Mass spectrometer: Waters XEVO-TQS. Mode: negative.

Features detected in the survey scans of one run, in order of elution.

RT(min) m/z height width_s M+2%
4.45 314.898 1.5e6 14 -
4.49 311.376 3.0e6 20 -
4.49 132.849 3.0e6 24 -
4.52 170.183 3.3e6 49 -
4.52 207.836 3.3e6 55 -
4.52 313.489 2.8e6 67 -
4.52 297.738 2.0e6 20 -
4.52 194.453 1.8e6 16 -
4.52 234.346 1.4e6 22 -
4.55 195.029 5.0e6 90 -
4.55 194.709 4.6e6 94 -
4.55 310.736 2.5e6 27 -
4.55 274.687 1.9e6 18 -
4.55 134.578 1.8e6 16 -
4.55 155.006 1.7e6 37 -
4.59 154.686 2.1e6 18 -
4.59 134.770 2.1e6 24 -
4.59 213.855 2.0e6 20 -
4.62 204.122 5.9e6 12 -
4.62 325.527 4.0e6 33 -
4.62 313.361 3.0e6 18 -
4.62 207.900 2.9e6 45 -
4.62 223.397 2.8e6 22 -
4.62 204.250 2.8e6 49 -
4.62 135.218 2.7e6 67 -
4.62 136.499 2.1e6 22 -
4.66 203.674 5.6e6 10 -
4.66 125.805 3.4e6 31 -
4.66 292.359 2.9e6 33 -
4.66 124.139 2.8e6 43 -
4.66 207.708 2.5e6 18 -
4.66 154.942 2.3e6 51 -
4.66 282.819 2.3e6 63 -
4.66 234.795 1.9e6 20 -
4.69 305.165 3.3e6 37 -
4.69 133.105 3.2e6 22 -
4.69 219.426 3.0e6 16 -
4.69 313.553 2.9e6 14 -
4.69 283.587 2.8e6 27 -
4.69 282.883 2.6e6 18 -
